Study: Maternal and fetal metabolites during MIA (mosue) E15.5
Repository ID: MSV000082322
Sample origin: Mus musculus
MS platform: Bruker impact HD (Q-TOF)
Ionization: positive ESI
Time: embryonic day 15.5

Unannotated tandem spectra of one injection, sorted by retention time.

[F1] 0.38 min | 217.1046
(84.961 2)
(85.030 5)
(88.952 2)
(131.000 2)
(140.035 3)
(141.992 5)
(142.987 3)
(143.996 2)
(146.998 2)
(155.069 3)
(167.018 2)
(174.976 3)
(183.017 1)
(190.004 2)
(193.005 13)
(194.007 4)
(195.018 3)
(211.011 10)
(217.106 100)

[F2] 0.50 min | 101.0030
(88.025 10)
(101.005 100)

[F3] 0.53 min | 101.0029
(79.018 9)
(88.021 26)
(97.033 12)
(101.002 100)

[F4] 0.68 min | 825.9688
(245.894 7)
(252.912 8)
(263.907 6)
(268.927 7)
(282.896 6)
(288.905 7)
(301.030 6)
(303.977 9)
(337.412 10)
(405.899 4)
(421.920 9)
(431.956 13)
(448.376 9)
(452.142 9)
(458.693 5)
(458.949 4)
(469.932 7)
(474.916 6)
(522.939 8)
(526.890 3)
(539.024 8)
(541.748 6)
(543.800 8)
(560.828 7)
(572.751 9)
(578.957 5)
(581.939 6)
(662.366 4)
(671.602 5)
(680.706 4)
(694.721 4)
(711.965 4)
(717.826 7)
(762.646 7)
(822.018 5)
(825.967 100)

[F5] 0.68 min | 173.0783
(84.960 14)
(109.100 5)
(122.022 2)
(143.994 4)
(150.969 3)
(155.100 3)
(155.974 5)
(162.006 6)
(173.079 100)

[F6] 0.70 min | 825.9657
(263.907 7)
(268.936 5)
(272.937 4)
(337.902 7)
(357.080 5)
(416.960 4)
(431.951 6)
(446.757 3)
(449.925 6)
(467.919 3)
(506.834 5)
(538.701 4)
(565.971 3)
(579.941 4)
(581.929 7)
(582.939 4)
(583.955 4)
(667.846 2)
(691.007 6)
(693.886 5)
(693.951 15)
(694.085 7)
(711.933 3)
(822.015 5)
(825.965 100)

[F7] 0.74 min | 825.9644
(115.035 10)
(210.918 6)
(243.902 8)
(245.899 14)
(258.781 6)
(279.916 7)
(302.010 8)
(339.951 6)
(355.907 6)
(357.914 7)
(402.472 9)
(456.152 9)
(456.828 7)
(465.966 6)
(469.925 7)
(491.868 6)
(544.215 9)
(559.921 6)
(563.734 6)
(563.915 7)
(581.936 17)
(583.300 8)
(583.921 7)
(598.764 7)
(643.717 7)
(663.329 7)
(669.178 6)
(685.212 8)
(693.945 12)
(694.939 15)
(695.954 6)
(700.891 6)
(789.996 6)
(822.001 10)
(823.038 10)
(825.963 100)

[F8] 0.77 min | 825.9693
(115.034 8)
(191.061 5)
(245.890 5)
(248.918 6)
(259.955 12)
(263.902 5)
(284.893 4)
(291.934 5)
(294.976 4)
(320.894 6)
(448.334 5)
(448.520 7)
(449.923 11)
(471.924 5)
(526.943 4)
(559.917 4)
(561.940 4)
(563.987 6)
(580.942 5)
(581.939 16)
(598.478 6)
(612.728 4)
(641.760 5)
(644.786 4)
(680.335 6)
(685.225 6)
(687.787 5)
(688.956 5)
(690.005 7)
(693.959 8)
(694.969 7)
(695.011 5)
(695.944 6)
(747.032 4)
(760.047 5)
(825.971 100)

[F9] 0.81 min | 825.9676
(151.944 6)
(175.991 12)
(236.977 6)
(259.951 7)
(286.950 13)
(300.930 8)
(306.081 9)
(353.918 8)
(358.874 11)
(366.841 7)
(373.926 9)
(394.285 11)
(484.742 7)
(561.937 7)
(565.920 13)
(575.979 11)
(579.931 6)
(581.932 19)
(583.946 5)
(600.779 9)
(605.684 10)
(609.856 6)
(615.922 8)
(629.803 11)
(665.637 8)
(665.833 9)
(677.752 17)
(678.451 9)
(693.949 15)
(694.966 6)
(700.507 12)
(702.309 7)
(728.923 6)
(737.075 8)
(822.034 7)
(825.966 100)

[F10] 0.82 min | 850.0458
(170.061 13)
(193.998 9)
(243.950 19)
(245.936 8)
(247.933 8)
(271.230 6)
(322.929 7)
(336.981 10)
(337.942 9)
(342.924 7)
(359.954 9)
(403.897 11)
(510.835 6)
(554.013 8)
(556.518 8)
(563.975 20)
(571.753 9)
(598.801 11)
(627.319 13)
(632.976 6)
(696.943 8)
(702.916 11)
(717.944 14)
(737.319 9)
(746.532 16)
(789.832 6)
(807.872 7)
(807.920 5)
(808.003 100)
(808.985 8)
(847.924 10)
(850.045 29)

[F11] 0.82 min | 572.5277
(155.066 7)
(167.027 12)
(260.914 11)
(262.935 8)
(272.940 10)
(332.876 9)
(341.934 9)
(361.912 12)
(377.891 9)
(380.967 13)
(394.881 6)
(450.315 13)
(462.934 7)
(472.969 8)
(498.834 9)
(525.114 11)
(526.505 100)
(526.562 11)
(526.713 13)
(535.528 7)

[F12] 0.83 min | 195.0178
(89.059 100)
(112.991 34)
(127.031 29)
(133.086 79)
(144.010 37)
(154.091 46)
(163.029 31)
(166.987 46)
(167.020 40)
(170.975 31)
(177.957 43)
(179.081 34)
(184.953 46)
(195.016 54)

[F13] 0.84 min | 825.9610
(115.037 8)
(240.935 7)
(260.930 4)
(263.867 6)
(279.919 4)
(292.965 5)
(311.891 5)
(337.889 7)
(357.909 5)
(447.916 8)
(465.975 5)
(479.843 8)
(498.349 6)
(505.214 5)
(559.913 4)
(561.817 6)
(581.949 12)
(582.929 5)
(583.929 7)
(603.065 5)
(604.906 6)
(638.725 6)
(639.940 3)
(646.795 3)
(677.950 6)
(693.934 6)
(694.959 6)
(695.945 7)
(701.903 5)
(815.061 3)
(822.032 8)
(822.657 7)
(824.036 5)
(825.971 100)

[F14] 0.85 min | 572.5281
(131.002 15)
(149.009 7)
(181.036 8)
(224.994 12)
(231.014 10)
(238.962 7)
(247.931 6)
(312.059 9)
(331.985 4)
(378.383 10)
(395.373 9)
(404.988 9)
(413.936 6)
(440.801 6)
(444.928 6)
(450.384 12)
(452.495 10)
(477.881 5)
(479.929 7)
(479.966 12)
(484.674 4)
(495.295 10)
(498.521 11)
(501.196 13)
(501.474 11)
(508.816 6)
(510.767 8)
(519.802 7)
(526.503 100)
(527.008 36)
(527.239 9)
(527.486 4)
(536.013 6)
(537.971 6)
(540.485 12)
(565.915 7)

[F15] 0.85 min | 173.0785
(84.959 17)
(87.024 2)
(99.004 3)
(102.969 4)
(128.972 3)
(131.901 2)
(143.998 6)
(150.018 2)
(151.005 3)
(155.066 2)
(162.009 13)
(173.078 100)

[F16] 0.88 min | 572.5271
(149.016 14)
(167.027 12)
(289.998 7)
(297.885 8)
(298.909 12)
(319.031 6)
(337.202 10)
(337.940 12)
(341.233 8)
(350.960 13)
(351.150 8)
(363.203 6)
(382.459 11)
(414.248 9)
(432.455 13)
(449.989 8)
(451.021 12)
(451.488 17)
(451.953 7)
(455.927 8)
(478.045 5)
(520.828 7)
(524.227 8)
(526.234 12)
(526.507 100)
(527.010 53)
(527.510 12)
(528.413 6)
(529.135 5)
(530.679 9)
(531.502 10)

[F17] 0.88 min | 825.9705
(162.959 7)
(171.936 5)
(243.934 6)
(245.890 11)
(261.902 11)
(263.903 14)
(265.870 7)
(271.931 7)
(272.941 7)
(355.910 11)
(357.900 5)
(360.954 6)
(368.235 6)
(370.302 9)
(386.943 10)
(405.858 7)
(405.908 5)
(454.928 8)
(532.146 8)
(543.200 5)
(558.656 6)
(565.951 6)
(577.954 5)
(581.924 11)
(582.917 7)
(584.707 4)
(640.845 5)
(666.756 4)
(693.934 4)
(694.945 4)
(713.733 7)
(715.743 5)
(821.908 6)
(822.026 10)
(825.963 100)

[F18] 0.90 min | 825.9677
(182.961 6)
(228.910 5)
(244.919 5)
(260.907 6)
(263.904 6)
(313.063 7)
(321.936 8)
(337.900 4)
(339.914 6)
(442.005 5)
(451.891 4)
(452.901 6)
(463.969 4)
(467.922 5)
(469.933 12)
(512.252 6)
(520.853 9)
(537.150 6)
(538.658 5)
(543.945 6)
(556.703 5)
(561.932 4)
(563.919 5)
(572.668 8)
(581.949 9)
(602.893 6)
(642.699 8)
(684.721 6)
(693.943 11)
(694.639 5)
(715.715 4)
(822.020 11)
(823.181 7)
(825.963 100)

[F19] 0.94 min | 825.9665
(115.040 5)
(152.961 6)
(245.892 5)
(263.899 8)
(265.895 7)
(307.908 5)
(328.975 4)
(337.895 5)
(339.892 4)
(370.918 4)
(408.886 8)
(433.953 4)
(453.935 5)
(463.831 5)
(469.928 7)
(516.270 7)
(523.924 5)
(543.970 5)
(545.906 5)
(547.837 8)
(559.920 8)
(561.879 7)
(580.407 9)
(603.838 6)
(612.084 5)
(641.489 8)
(661.852 7)
(693.958 9)
(694.951 3)
(709.559 4)
(711.961 4)
(737.893 5)
(754.543 8)
(822.022 12)
(823.013 3)
(825.962 100)

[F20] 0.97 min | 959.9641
(315.937 3)
(382.933 5)
(386.354 3)
(430.888 5)
(469.920 5)
(627.894 4)
(641.805 5)
(678.760 8)
(696.686 4)
(696.946 4)
(697.129 4)
(774.832 7)
(804.641 5)
(825.968 4)
(864.478 5)
(921.998 11)
(944.436 3)
(949.101 4)
(950.015 6)
(957.991 9)
(958.027 11)
(959.969 100)

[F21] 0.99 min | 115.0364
(74.930 8)
(100.028 8)
(115.037 100)

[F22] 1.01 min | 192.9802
(96.992 9)
(115.035 13)
(116.959 13)
(128.988 9)
(134.931 10)
(134.970 16)
(135.045 39)
(141.037 5)
(145.968 8)
(146.996 8)
(147.991 11)
(160.915 14)
(164.061 8)
(164.946 10)
(164.983 100)
(181.949 10)
(182.958 15)
(192.979 73)

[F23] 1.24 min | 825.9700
(226.069 6)
(229.940 5)
(263.909 10)
(319.939 7)
(337.896 8)
(355.908 5)
(413.429 6)
(446.900 5)
(469.914 4)
(534.822 8)
(565.981 8)
(581.946 7)
(582.916 7)
(591.938 5)
(599.154 6)
(621.836 8)
(639.395 6)
(656.005 10)
(688.311 4)
(693.275 5)
(693.959 4)
(694.381 5)
(695.295 9)
(695.955 10)
(711.981 13)
(721.855 7)
(733.046 5)
(749.137 5)
(789.998 4)
(821.742 4)
(821.996 5)
(823.012 11)
(825.971 100)

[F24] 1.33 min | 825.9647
(133.005 3)
(185.947 5)
(227.906 4)
(263.905 3)
(266.882 3)
(287.903 3)
(299.994 4)
(333.943 4)
(337.897 3)
(339.937 3)
(357.904 3)
(429.887 4)
(430.810 4)
(449.892 3)
(454.878 6)
(489.959 5)
(528.929 5)
(531.656 4)
(541.926 5)
(541.956 4)
(574.855 6)
(581.919 5)
(582.908 3)
(643.746 5)
(658.766 3)
(680.879 3)
(690.003 4)
(693.965 7)
(702.738 5)
(709.752 3)
(711.965 3)
(749.964 5)
(759.959 3)
(822.009 3)
(823.045 4)
(825.964 100)

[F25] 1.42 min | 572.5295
(223.054 10)
(227.925 11)
(247.935 8)
(284.963 5)
(299.000 12)
(370.403 7)
(385.171 10)
(419.439 12)
(419.823 10)
(432.741 5)
(442.960 14)
(459.912 9)
(469.182 8)
(469.979 8)
(474.944 5)
(494.744 6)
(500.940 8)
(526.417 12)
(526.504 100)
(527.012 21)
(527.513 17)
(528.526 8)
(535.518 11)
(548.015 11)
(569.195 5)

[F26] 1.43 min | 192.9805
(115.032 8)
(115.954 11)
(123.965 9)
(146.977 22)
(148.993 9)
(149.011 11)
(152.928 8)
(152.963 10)
(161.964 5)
(163.939 7)
(164.984 62)
(165.958 7)
(165.993 7)
(175.095 6)
(176.997 15)
(192.981 100)

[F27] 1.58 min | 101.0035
(84.082 8)
(88.023 66)
(95.007 6)
(97.030 30)
(101.004 100)

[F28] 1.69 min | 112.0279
(93.022 11)
(97.007 8)
(97.030 11)
(99.019 24)
(108.852 5)
(112.027 100)

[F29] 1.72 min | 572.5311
(81.072 7)
(149.011 5)
(154.987 5)
(167.017 7)
(192.072 5)
(213.053 6)
(236.964 7)
(244.980 8)
(247.926 7)
(279.985 8)
(286.933 6)
(297.962 7)
(321.017 5)
(355.392 5)
(356.935 7)
(370.898 5)
(371.435 9)
(412.304 7)
(435.012 9)
(442.475 8)
(451.482 5)
(478.011 7)
(478.491 9)
(483.906 6)
(504.549 8)
(525.797 5)
(526.505 100)
(526.724 7)
(527.006 16)
(527.502 7)
(528.024 7)
(535.473 10)
(536.016 6)
(537.008 7)
(563.240 8)
(565.972 10)

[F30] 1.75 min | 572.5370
(112.990 7)
(113.989 14)
(131.002 7)
(157.019 6)
(167.026 6)
(191.025 7)
(211.947 7)
(245.936 9)
(246.923 8)
(261.123 6)
(317.779 7)
(319.938 10)
(321.928 10)
(329.977 11)
(331.068 9)
(340.817 7)
(340.926 6)
(346.981 7)
(352.915 9)
(391.944 6)
(402.441 6)
(410.848 6)
(426.734 6)
(446.996 10)
(453.165 9)
(453.949 13)
(507.487 7)
(525.915 7)
(526.429 6)
(526.512 100)
(526.722 11)
(527.017 19)
(535.508 29)
(563.969 9)
(565.993 7)
(566.954 8)

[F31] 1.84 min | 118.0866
(104.996 10)
(118.086 100)

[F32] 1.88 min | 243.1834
(98.974 6)
(102.088 6)
(123.117 9)
(124.119 5)
(128.105 5)
(131.006 6)
(137.093 8)
(147.012 6)
(149.011 6)
(153.129 8)
(157.010 6)
(174.991 6)
(177.015 6)
(183.139 5)
(200.103 4)
(202.098 4)
(212.872 9)
(215.011 4)
(215.163 5)
(226.077 4)
(226.148 7)
(238.893 4)
(243.186 100)

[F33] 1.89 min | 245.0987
(102.093 8)
(124.084 6)
(158.015 7)
(166.987 11)
(169.084 11)
(174.002 18)
(189.110 6)
(203.008 13)
(207.015 8)
(209.017 20)
(209.160 9)
(216.965 8)
(227.942 9)
(229.032 10)
(243.186 11)
(245.101 100)

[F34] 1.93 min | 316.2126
(100.055 2)
(117.065 1)
(123.116 1)
(138.061 2)
(149.060 3)
(150.061 1)
(159.069 6)
(166.157 1)
(176.090 7)
(184.993 3)
(208.081 2)
(214.871 2)
(216.124 29)
(217.124 6)
(227.172 2)
(228.958 3)
(240.064 1)
(250.952 4)
(252.999 1)
(255.235 3)
(260.157 3)
(261.026 2)
(274.986 2)
(280.079 2)
(283.013 1)
(291.152 1)
(293.938 1)
(297.916 2)
(308.991 1)
(312.860 1)
(312.943 2)
(316.213 100)

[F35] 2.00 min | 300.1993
(79.021 4)
(83.077 7)
(95.050 5)
(114.056 5)
(124.117 4)
(125.082 4)
(146.067 5)
(153.001 4)
(159.067 10)
(160.085 6)
(166.931 4)
(166.985 6)
(186.927 3)
(193.140 22)
(202.107 10)
(216.122 23)
(217.127 7)
(222.127 6)
(230.114 6)
(239.235 2)
(245.153 3)
(250.158 15)
(253.096 5)
(257.259 4)
(263.087 3)
(268.902 5)
(277.059 4)
(281.240 3)
(291.961 4)
(294.790 3)
(294.992 3)
(300.199 100)

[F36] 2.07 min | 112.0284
(88.026 9)
(88.954 7)
(93.021 19)
(97.010 16)
(97.030 6)
(98.006 9)
(101.017 9)
(112.028 100)

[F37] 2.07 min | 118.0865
(92.948 4)
(94.946 7)
(97.984 8)
(98.019 6)
(98.973 4)
(100.078 7)
(106.010 10)
(118.088 100)

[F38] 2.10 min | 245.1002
(115.035 9)
(134.049 6)
(149.142 8)
(152.993 6)
(155.041 8)
(155.974 6)
(161.050 16)
(163.055 11)
(167.023 6)
(177.980 5)
(202.987 6)
(214.942 5)
(216.091 4)
(223.014 10)
(227.025 5)
(245.099 100)

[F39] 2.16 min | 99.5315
(87.005 100)
(88.024 67)
(90.951 32)
(96.013 60)
(97.028 35)
(98.011 39)

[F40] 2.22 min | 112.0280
(81.011 8)
(84.017 11)
(93.021 20)
(97.028 10)
(99.020 15)
(100.034 7)
(106.014 9)
(112.027 100)
